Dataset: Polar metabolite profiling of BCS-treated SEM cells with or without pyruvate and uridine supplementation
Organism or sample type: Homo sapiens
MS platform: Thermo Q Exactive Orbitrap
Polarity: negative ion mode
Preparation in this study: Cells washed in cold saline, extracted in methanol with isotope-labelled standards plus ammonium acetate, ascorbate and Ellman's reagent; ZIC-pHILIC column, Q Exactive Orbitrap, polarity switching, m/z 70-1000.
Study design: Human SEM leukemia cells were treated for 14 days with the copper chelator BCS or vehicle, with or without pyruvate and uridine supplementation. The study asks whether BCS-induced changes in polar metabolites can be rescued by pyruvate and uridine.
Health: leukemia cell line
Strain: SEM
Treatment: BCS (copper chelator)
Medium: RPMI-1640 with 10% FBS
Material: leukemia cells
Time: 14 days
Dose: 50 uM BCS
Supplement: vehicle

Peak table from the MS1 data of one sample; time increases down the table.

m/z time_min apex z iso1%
175.017 11.89 9.9e4 - -
614.151 11.89 8.1e4 - -
633.129 11.89 7.4e4 - -
202.941 11.89 7.3e4 - -
170.995 11.89 6.1e4 - -
228.051 11.89 5.9e4 - -
198.060 11.91 1.3e5 - -
305.069 11.91 7.2e4 2 29
177.092 11.91 7.0e4 - -
278.998 11.91 6.9e4 - -
201.040 11.91 6.5e4 - -
611.147 11.93 3.0e5 1 30
246.062 11.93 1.5e5 - -
204.999 11.94 2.9e5 - -
452.082 11.94 1.8e5 - -
116.983 11.94 1.4e5 - -
175.034 11.94 1.2e5 - -
276.072 11.94 8.4e4 - -
198.954 11.94 7.4e4 - -
617.155 11.96 9.3e4 1 36
151.994 11.96 2.8e5 - -
208.937 11.96 1.0e5 - -
175.035 11.96 7.8e4 - -
96.960 11.99 1.4e6 - -
118.942 11.99 1.8e5 - -
197.913 11.99 1.3e5 - -
213.186 11.99 7.7e4 - -
198.064 11.99 7.0e4 - -
409.043 12.01 9.4e5 1 15
408.046 12.01 2.3e5 - -
272.041 12.01 1.2e5 - -
398.967 12.01 8.0e4 - -
135.030 12.02 1.1e6 - -
492.931 12.02 9.6e5 - -
306.985 12.02 7.1e5 1 12
257.981 12.02 5.6e5 - -
138.971 12.02 3.6e5 - -
129.092 12.02 3.0e5 - -
259.984 12.02 1.1e5 - -
494.928 12.02 9.4e4 - -
299.044 12.02 6.9e4 - -
380.543 12.02 6.2e4 - -
124.016 12.04 7.1e5 - -
216.909 12.04 4.4e5 - -
272.992 12.04 2.5e5 - -
252.915 12.04 1.5e5 - -
174.937 12.04 1.4e5 - -
100.985 12.04 8.1e4 - -
166.040 12.04 7.3e4 - -
288.987 12.04 7.2e4 - -
88.040 12.04 6.2e4 - -
302.966 12.04 6.1e4 - -
317.936 12.06 6.3e4 - -
247.057 12.06 6.3e4 - -
194.928 12.07 8.3e5 - -
98.956 12.07 1.2e5 - -
261.073 12.07 9.8e4 - -
196.923 12.07 7.1e4 - -
304.982 12.07 6.3e4 - -
463.003 12.09 3.0e5 1 17
186.004 12.09 3.1e5 1 8
142.014 12.09 1.3e5 - -
137.036 12.09 9.5e4 - -
306.985 12.11 1.3e6 1 14
423.023 12.11 1.1e6 - -
257.981 12.11 1.0e6 - -
492.932 12.11 7.1e5 1 17
364.991 12.11 6.4e5 1 18
391.032 12.11 6.1e5 1 13
425.038 12.11 3.1e5 - -
259.985 12.11 1.9e5 - -
390.036 12.11 1.5e5 - -
260.992 12.11 1.3e5 - -
503.054 12.11 1.2e5 - -
407.027 12.11 9.4e4 - -
602.907 12.11 8.5e4 - -
375.038 12.11 6.3e4 - -
276.987 12.11 5.9e4 - -
135.030 12.12 1.0e6 - -
111.009 12.12 7.7e5 - -
106.996 12.12 7.5e5 - -
125.024 12.12 5.6e5 - -
123.009 12.12 4.8e5 1 9
506.928 12.12 1.0e5 - -
199.007 12.12 9.8e4 - -
319.989 12.12 6.8e4 - -
365.036 12.14 6.9e5 1 12
108.004 12.14 3.0e5 - -
293.051 12.14 1.4e5 1 16
78.959 12.14 8.2e4 - -
111.020 12.14 8.0e4 - -
93.001 12.14 7.9e4 - -
127.076 12.14 7.4e4 - -
155.071 12.14 7.2e4 - -
442.017 12.16 8.4e5 1 12
526.913 12.16 5.9e4 1 16
504.929 12.17 5.4e5 1 20
251.961 12.17 2.2e5 2 22
414.971 12.17 9.6e4 - -
402.995 12.19 1.7e5 - -
